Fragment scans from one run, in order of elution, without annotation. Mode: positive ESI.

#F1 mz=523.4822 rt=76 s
<Mz>494.804 465.055 457.522 450.209 404.052 318.084 299.273 282.143 280.271 247.084 240.865 240.143 237.271</Mz>
<ab>20 22 19 100 14 25 45 4 19 35 10 6 15</ab>

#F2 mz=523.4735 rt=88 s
<Mz>300.178 299.063 284.990 281.147 272.205 269.928 268.049 263.962 255.139 207.026 157.020</Mz>
<ab>67 100 32 48 10 77 9 29 17 58 24</ab>

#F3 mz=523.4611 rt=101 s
<Mz>505.991 489.083 461.826 449.986 329.053 299.988 298.990 298.084 283.084 282.116 281.048 268.110 265.147 247.147 242.147</Mz>
<ab>100 13 6 4 40 9 20 16 31 28 6 5 19 15 30</ab>

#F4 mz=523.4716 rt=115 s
<Mz>505.070 447.864 442.897 431.866 369.667 332.366 300.107 256.115 150.959</Mz>
<ab>23 28 100 95 7 56 30 60 91</ab>

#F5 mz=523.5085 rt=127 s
<Mz>505.895 504.390 504.022 447.865 362.830 357.052 352.022 322.896 299.085 252.084 187.147</Mz>
<ab>27 12 55 17 11 26 78 27 100 68 36</ab>

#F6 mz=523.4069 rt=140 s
<Mz>509.740 507.022 506.146 504.301 439.866 380.959 321.803 298.964 286.114 284.022 273.053 269.991 269.135 242.136 207.243</Mz>
<ab>71 46 62 20 43 17 44 8 16 100 48 39 4 4 50</ab>

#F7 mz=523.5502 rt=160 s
<Mz>507.209 506.739 506.183 505.928 505.391 504.771 492.073 477.803 460.893 372.177 342.990 320.959 304.302 300.053 298.960 284.801 283.022 268.048 240.054 228.928 151.115</Mz>
<ab>42 14 85 100 6 18 4 39 6 11 34 27 9 18 30 13 16 8 38 35 55</ab>

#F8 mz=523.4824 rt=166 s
<Mz>504.315 493.929 486.712 461.959 392.866 381.803 362.898 321.741 301.706 299.084 298.113 296.924 282.147 257.834 239.176 206.209</Mz>
<ab>53 18 22 50 25 30 38 24 6 39 16 7 45 100 17 10</ab>

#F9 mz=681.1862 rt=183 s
<Mz>664.147 650.178 646.022 642.270 619.934 619.021 596.210 533.500 516.085 481.396 479.772 476.334 470.084 461.892 455.867 411.834 406.209 372.866 351.956 305.772 291.927 256.185</Mz>
<ab>21 62 7 7 28 12 5 11 10 14 14 25 7 7 21 27 8 6 100 9 9 21</ab>

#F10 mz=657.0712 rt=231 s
<Mz>640.096 639.090 638.203 622.130 621.081 503.972 486.977 485.926</Mz>
<ab>32 100 5 9 14 12 10 12</ab>

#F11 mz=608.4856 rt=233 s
<Mz>591.204 589.959 589.342 588.951 570.991 548.116 537.022 536.053 518.928 503.115 493.835 491.024 489.991 488.900 387.834 368.896 353.272 352.834 348.897 326.022 289.022 261.808</Mz>
<ab>100 18 26 43 29 18 39 22 27 20 32 36 25 50 29 26 75 54 30 31 34 67</ab>

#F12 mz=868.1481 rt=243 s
<Mz>866.435 852.437 851.675 851.366 850.409 849.477 848.376 724.414 723.306 722.337 721.396 720.329 414.108 412.038</Mz>
<ab>100 3 3 6 21 5 5 3 9 14 12 6 6 3</ab>

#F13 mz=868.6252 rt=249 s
<Mz>866.382 852.479 851.587 851.422 850.483 723.349 722.478</Mz>
<ab>4 11 6 49 100 6 7</ab>

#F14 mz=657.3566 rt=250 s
<Mz>640.094 639.102 638.290 637.917 621.982 621.084 615.866 607.058 508.959 503.585 499.050 497.866 487.042 485.985 459.953 445.935 378.959 335.852 322.928 311.940 310.941 309.961</Mz>
<ab>34 100 17 6 14 62 7 11 6 8 13 6 23 16 11 20 7 6 6 32 7 14</ab>

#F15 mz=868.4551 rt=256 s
<Mz>866.785 866.448 852.452 851.474 850.494 722.326 721.312 720.306</Mz>
<ab>5 100 6 11 18 3 4 5</ab>

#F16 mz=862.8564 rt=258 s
<Mz>846.423 845.589 845.284 845.091 844.705 827.964 826.268 826.046 825.698 817.909 779.772 739.179 716.431 715.847 700.584 640.835 540.866 443.960 390.054 376.116 372.116 368.964</Mz>
<ab>100 9 11 16 12 16 14 35 18 9 11 11 16 13 10 10 10 11 18 9 10 21</ab>

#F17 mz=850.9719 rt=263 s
<Mz>707.325 706.483 706.319 705.365 704.390 398.109 397.084 396.186 380.127 379.134 378.144</Mz>
<ab>8 6 22 79 100 5 14 27 3 3 4</ab>

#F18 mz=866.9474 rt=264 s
<Mz>865.446 851.464 850.978 850.469 849.190 848.389 723.391 722.379 721.441 720.868 720.493 720.337 705.386 704.323 414.186 412.162 397.130 396.067 394.058 364.243</Mz>
<ab>19 33 4 100 3 3 36 72 7 4 5 17 4 4 17 7 3 4 5 4</ab>

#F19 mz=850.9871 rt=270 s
<Mz>831.293 820.117 814.340 813.969 813.150 806.239 787.267 785.204 707.274 706.306 705.363 704.364 695.554 690.326 604.401 559.289 440.058 431.918 397.139 396.110 382.071 341.210</Mz>
<ab>6 7 6 7 8 8 7 14 5 37 81 100 6 23 6 7 6 5 15 36 6 6</ab>

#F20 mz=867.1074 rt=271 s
<Mz>865.470 851.702 851.480 850.469 849.534 849.145 848.633 848.403 838.513 838.274 723.380 722.371 721.402 720.363 719.357 677.147 598.959 594.223 414.094 413.183 413.028 412.105</Mz>
<ab>52 5 51 100 7 7 4 24 5 5 36 94 60 64 5 5 4 17 14 5 7 23</ab>

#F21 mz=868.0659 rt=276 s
<Mz>866.459 852.388 851.392 850.461 849.379 848.503 724.376 723.351 722.400 721.272 720.387 576.294 415.102 414.163 378.134</Mz>
<ab>61 4 4 24 8 17 21 56 100 3 5 3 12 33 7</ab>

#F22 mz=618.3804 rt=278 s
<Mz>601.286 599.105 582.990 581.928 575.024 558.740 540.959 488.978 488.035 487.069 481.973 480.973 462.027 461.816 440.897 439.917 403.108 357.398 356.934 315.981 200.935 195.897</Mz>
<ab>50 44 26 21 32 33 19 30 47 44 48 100 46 24 35 25 20 18 72 21 24 20</ab>

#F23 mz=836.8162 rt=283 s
<Mz>818.283 807.553 801.195 798.840 787.147 774.053 769.240 755.272 753.430 729.928 669.272 664.303 646.835 646.148 586.928 541.960 539.917 533.117 528.959 526.991 482.083 363.991</Mz>
<ab>67 81 88 66 50 63 55 74 63 56 47 60 54 70 61 60 66 82 51 51 100 69</ab>

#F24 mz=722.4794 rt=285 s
<Mz>706.270 705.416 704.659 704.327 703.036 687.068 639.145 634.115 578.185 577.326 576.189 575.179 559.210 524.139 434.928 414.257 414.029 396.271 395.866 368.712 303.928 229.925</Mz>
<ab>10 45 49 100 15 14 13 11 13 28 67 12 10 11 10 16 15 17 10 12 11 17</ab>

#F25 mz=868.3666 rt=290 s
<Mz>866.745 866.516 852.493 851.460 850.522 721.423 720.471 705.421 396.151</Mz>
<ab>14 100 8 26 58 5 3 5 5</ab>

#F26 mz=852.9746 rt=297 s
<Mz>850.748 709.454 708.401 707.390 706.726 706.432 400.163 399.169 398.170 380.117 366.192</Mz>
<ab>6 11 35 84 6 100 4 15 38 7 4</ab>

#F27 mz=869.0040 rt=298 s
<Mz>867.247 853.335 851.404 850.533 820.836 724.430 723.628 723.381 722.419 709.398 708.437 707.643 707.326 706.344 399.316 399.173 398.138 382.116 380.210 353.178 341.053 271.021</Mz>
<ab>7 3 4 24 5 28 4 62 67 9 11 23 37 100 4 30 54 4 4 6 4 4</ab>

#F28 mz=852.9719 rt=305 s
<Mz>851.456 850.583 709.425 708.359 707.398 706.422 400.255 399.159 398.187</Mz>
<ab>5 5 5 22 69 100 5 14 28</ab>

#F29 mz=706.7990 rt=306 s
<Mz>562.212 561.263 560.256 400.072 399.123 398.166 381.157 380.109</Mz>
<ab>9 61 100 3 24 58 5 13</ab>

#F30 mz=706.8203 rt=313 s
<Mz>704.330 688.327 562.288 561.248 560.262 399.145 398.133 381.163 380.174</Mz>
<ab>4 4 7 43 100 20 52 4 12</ab>

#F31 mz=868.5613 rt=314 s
<Mz>868.556 866.469 851.310 851.103 850.518 850.025 849.217 848.403 833.256 724.360 723.363 722.394 715.191 708.503 707.342 706.415 705.153 642.024 626.960 521.963 490.929 398.101</Mz>
<ab>35 100 13 13 30 7 8 8 9 11 24 42 6 19 74 78 9 6 6 13 7 13</ab>

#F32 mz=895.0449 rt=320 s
<Mz>879.465 878.499 877.261 858.165 841.555 836.398 835.484 834.476 764.467 751.532 750.440 750.253 749.413 748.425 735.397 734.400 709.350 708.380 707.403 706.384 399.150 398.148</Mz>
<ab>17 60 16 13 11 20 85 86 15 13 24 24 50 79 24 35 13 32 64 100 12 52</ab>

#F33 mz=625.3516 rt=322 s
<Mz>610.834 488.946 487.941 462.929 462.011 459.921 363.944 272.042 200.935</Mz>
<ab>3 23 100 5 23 8 9 4 3</ab>

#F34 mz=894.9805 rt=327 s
<Mz>892.503 875.391 863.358 836.440 835.475 834.489 765.409 751.355 750.466 749.425 748.372 737.455 736.430 735.381 734.416 707.352 706.443 689.455 399.169 398.152 396.075 380.145</Mz>
<ab>8 5 6 13 33 78 7 7 30 73 100 6 19 50 72 14 16 9 18 32 6 10</ab>

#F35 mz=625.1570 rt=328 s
<Mz>608.388 607.084 606.505 606.169 594.272 580.990 548.054 527.084 489.036 488.043 486.936 485.864 463.106 461.975 461.042 460.121 421.772 377.039 354.984 351.853 271.928 200.924</Mz>
<ab>17 22 9 34 11 10 14 10 23 100 20 16 13 24 14 10 13 11 16 14 11 11</ab>

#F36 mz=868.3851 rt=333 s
<Mz>866.562 866.400 851.407 850.443 849.427 786.773 722.275 721.293 650.866 577.199 575.212 415.137 414.027 413.094 397.054 395.016 391.067 379.160 377.897 377.098 315.064 296.989</Mz>
<ab>7 19 33 65 100 7 8 22 8 12 10 35 9 26 19 18 8 9 8 19 10 8</ab>

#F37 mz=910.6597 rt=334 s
<Mz>908.512 900.117 893.542 893.173 892.044 891.208 874.914 855.054 839.301 834.455 802.397 791.055 766.480 765.416 764.261 749.456 748.327 619.897 588.089 421.803 401.084 351.709</Mz>
<ab>65 61 35 60 29 55 38 36 45 34 33 32 46 50 100 57 38 39 42 34 36 34</ab>

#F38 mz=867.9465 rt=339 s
<Mz>850.356 849.471 848.228 831.261 830.146 823.397 776.086 761.116 723.318 722.215 721.255 720.170 706.401 478.979 422.757 415.078 414.090 413.063 392.142 390.992 389.855 377.130</Mz>
<ab>72 100 19 13 13 12 15 16 17 15 14 17 15 12 14 51 16 40 12 18 19 18</ab>

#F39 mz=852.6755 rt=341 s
<Mz>850.388 835.257 834.422 834.293 834.058 833.172 822.150 817.138 814.173 804.018 777.947 709.466 708.364 707.394 707.054 706.440 689.128 487.049 399.191 398.140 374.994 349.031</Mz>
<ab>8 13 7 18 9 17 8 6 7 7 7 9 27 61 9 100 6 10 28 49 7 7</ab>

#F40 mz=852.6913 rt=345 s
<Mz>835.194 834.294 833.481 833.049 819.273 775.834 738.366 735.928 714.109 708.400 707.344 706.349 677.024 630.178 579.178 560.341 526.014 489.932 466.147 399.104 398.164 374.929</Mz>
<ab>7 6 4 5 4 5 4 5 7 13 49 100 4 5 5 4 4 4 4 12 23 5</ab>

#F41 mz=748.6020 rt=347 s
<Mz>732.179 730.532 730.201 729.996 729.356 728.912 706.269 689.335 688.455 688.309 605.261 604.275 603.308 602.297 586.238 507.147 398.193 385.915 380.179 377.054 374.803 330.899</Mz>
<ab>12 6 9 9 12 7 6 20 9 53 6 9 56 100 6 6 19 7 20 8 10 7</ab>

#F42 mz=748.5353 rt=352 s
<Mz>732.250 731.127 730.310 729.196 713.141 712.029 711.081 690.250 689.086 688.352 684.005 674.210 657.298 641.147 602.242 593.083 510.879 448.178 444.929 442.084 401.928 381.803</Mz>
<ab>73 37 47 42 86 44 100 33 58 43 34 50 39 37 82 53 52 34 36 49 37 50</ab>

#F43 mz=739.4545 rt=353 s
<Mz>723.338 722.092 721.238 720.293 719.958 704.495 702.210 665.306 663.144 662.115 640.209 596.219 593.210 564.022 534.086 455.007 391.023 384.915 380.178 367.931 313.835 253.021</Mz>
<ab>37 69 100 35 45 29 30 29 30 35 32 29 31 30 43 38 43 39 33 43 38 45</ab>

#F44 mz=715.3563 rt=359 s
<Mz>697.232 696.269 678.243 660.278 597.164 596.089 578.168 560.114 558.056 557.043 556.065 539.103 538.062 477.990 438.877 437.987 398.899 397.992 386.935 385.959 384.959 366.954</Mz>
<ab>23 54 30 23 13 38 47 33 22 100 58 19 25 31 15 24 13 18 28 37 99 29</ab>

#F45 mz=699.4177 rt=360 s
<Mz>697.278 682.230 681.270 680.315 680.114 663.365 663.152 581.228 540.975 427.124 426.905 426.105 425.808 425.118 390.423 386.945 384.324 384.037 370.997 370.035 369.021 366.966</Mz>
<ab>8 25 27 8 10 6 9 6 13 11 7 34 49 15 7 12 13 7 7 12 100 12</ab>

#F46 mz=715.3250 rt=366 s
<Mz>698.231 697.998 697.235 696.285 680.173 678.248 642.210 596.869 596.132 578.009 558.204 557.016 538.020 521.037 438.815 437.902 386.976 385.891 384.919 382.883 368.818 366.929</Mz>
<ab>27 16 24 52 26 28 21 18 18 22 20 68 20 20 27 16 36 16 100 16 16 17</ab>

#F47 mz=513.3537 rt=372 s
<Mz>497.126 496.159 495.085 493.940 485.096 480.116 466.204 455.842 451.709 428.972 408.834 389.117 388.986 387.832 387.006 383.990 370.151 369.960 368.999 328.773 303.084 279.865</Mz>
<ab>12 14 15 20 13 6 10 9 6 11 8 7 16 16 100 6 8 9 22 6 6 8</ab>

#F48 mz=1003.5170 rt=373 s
<Mz>986.406 985.273 984.348 973.897 968.235 966.209 921.292 890.085 834.084 803.496 696.210 531.931 529.991 529.102 527.930 514.080 513.061 511.073 498.154 497.174 485.112 479.076</Mz>
<ab>35 29 30 16 22 31 17 18 18 17 16 15 15 35 21 22 100 18 20 37 19 28</ab>

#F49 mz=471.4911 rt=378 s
<Mz>454.053 453.137 451.124 413.024 396.000 287.991 178.919</Mz>
<ab>11 14 6 17 3 4 100</ab>

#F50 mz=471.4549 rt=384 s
<Mz>455.072 454.022 453.092 452.914 451.263 412.236 399.959 347.035 330.951 326.961 311.116 301.053 299.915 292.959 253.022 241.897 230.991 214.936 179.064 178.829 160.959 159.085</Mz>
<ab>100 34 37 88 50 57 31 25 39 27 32 26 55 34 54 28 30 25 67 86 60 28</ab>

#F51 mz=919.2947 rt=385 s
<Mz>902.056 901.245 900.374 900.102 899.211 883.222 882.373 881.336 859.534 772.086 746.173 481.086 480.053 478.997 472.134 471.065 469.194 463.060 457.119 443.058 426.007 369.014</Mz>
<ab>8 7 13 17 8 7 11 9 9 7 10 10 9 16 23 100 6 8 9 12 8 7</ab>

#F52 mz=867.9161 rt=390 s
<Mz>851.439 851.158 850.425 849.539 849.370 848.956 848.414 848.060 833.394 831.346 790.168 736.219 723.174 557.150 541.206 413.015 406.899 396.112 395.081 392.938 377.089 359.070</Mz>
<ab>10 5 56 13 100 8 16 7 5 13 5 6 5 9 9 23 5 6 22 5 30 17</ab>

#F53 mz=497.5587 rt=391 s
<Mz>481.135 480.206 479.050 478.033 462.039 451.059 438.059 408.209 402.148 372.119 371.059 369.986 368.959 357.141 344.959 332.973 318.987 312.885 307.209 258.990 242.834 169.065</Mz>
<ab>36 19 57 21 13 19 11 7 9 7 100 10 8 8 7 9 7 9 7 6 7 9</ab>

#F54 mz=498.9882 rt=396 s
<Mz>482.087 481.079 442.058 441.046 371.997 371.025 313.002</Mz>
<ab>4 17 4 13 18 100 3</ab>

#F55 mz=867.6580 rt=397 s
<Mz>851.340 850.388 849.368 848.507 832.383 831.368 721.371 557.270 554.847 499.164 413.077 411.975 396.085 395.053 392.037 390.920 378.072 377.069 359.113 308.958</Mz>
<ab>9 46 100 10 5 7 4 4 3 14 10 4 4 18 3 3 4 14 7 3</ab>

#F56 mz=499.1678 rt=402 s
<Mz>483.190 482.048 481.106 480.036 479.030 469.107 465.054 456.070 455.142 453.931 451.991 441.988 440.993 439.075 438.028 437.027 399.020 372.009 370.983 368.918 314.986 313.046</Mz>
<ab>6 11 25 14 18 7 8 33 97 4 4 5 10 10 9 27 5 23 100 4 5 6</ab>

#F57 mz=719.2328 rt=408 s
<Mz>702.315 701.235 700.449 700.116 699.370 683.180 681.191 662.053 659.139 655.930 581.115 532.170 516.084 462.968 433.025 432.853 426.147 375.924 371.997 370.976 369.959 332.919</Mz>
<ab>63 100 60 80 27 31 39 20 24 26 22 17 21 39 19 18 17 31 21 17 21 20</ab>

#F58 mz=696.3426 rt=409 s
<Mz>679.217 678.086 677.219 662.142 661.178 660.087 650.171 638.119 624.024 615.209 587.097 575.085 563.144 548.268 458.991 457.098 445.842 386.897 367.950 364.925 348.912 348.148</Mz>
<ab>87 37 100 36 28 34 34 38 38 36 41 46 34 33 30 52 29 52 37 37 28 38</ab>

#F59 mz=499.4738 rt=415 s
<Mz>483.099 482.163 481.992 481.079 480.156 463.081 456.074 455.135 438.066 437.049 426.955 372.979 372.074 371.026 245.272 162.941</Mz>
<ab>11 5 5 20 6 4 28 100 7 37 3 4 8 11 4 5</ab>

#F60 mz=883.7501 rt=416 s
<Mz>866.316 865.433 864.217 839.456 836.346 738.294 737.286 592.232 591.178 575.134 557.135 499.112 430.095 429.093 412.106 411.091 407.958 406.929 401.033 393.036 365.031 292.939</Mz>
<ab>6 11 9 5 4 8 12 21 35 4 7 19 23 100 5 26 6 9 4 4 4 5</ab>

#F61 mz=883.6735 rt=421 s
<Mz>867.230 866.382 865.419 865.186 864.179 863.405 737.189 591.203 500.147 499.164 498.146 497.076 430.041 429.057 424.009 412.109 411.065 407.977 406.978 393.144 312.919 292.947</Mz>
<ab>5 9 13 10 8 7 13 30 22 49 16 21 15 100 5 11 18 12 49 6 9 5</ab>

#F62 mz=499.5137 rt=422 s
<Mz>483.021 482.107 481.796 481.118 480.129 468.000 463.065 456.117 455.089 446.022 444.928 440.071 438.169 437.122 435.162 388.961 371.998 343.961 342.934 327.959 315.053 162.987</Mz>
<ab>9 13 16 56 19 7 11 32 100 5 6 10 5 37 7 6 16 6 5 9 7 7</ab>

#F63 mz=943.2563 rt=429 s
<Mz>499.125 498.142 497.108 485.148 484.131 483.117 482.122 481.125 479.101 467.100</Mz>
<ab>4 3 12 10 19 100 16 61 6 7</ab>

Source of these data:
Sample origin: Fungi
Mass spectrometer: amaZon X
Study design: Crude extracts of many fungal strains isolated from plant root endosphere were profiled by UPLC-ESI-MS/MS for chemotaxonomy. Each run is a different strain in pure culture.
Preparation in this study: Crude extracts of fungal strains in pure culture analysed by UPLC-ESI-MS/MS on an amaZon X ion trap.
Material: crude extract of pure fungal culture
Method: UPLC-ESI-MS/MS, amaZon X
Setting: root endosphere isolate
Study: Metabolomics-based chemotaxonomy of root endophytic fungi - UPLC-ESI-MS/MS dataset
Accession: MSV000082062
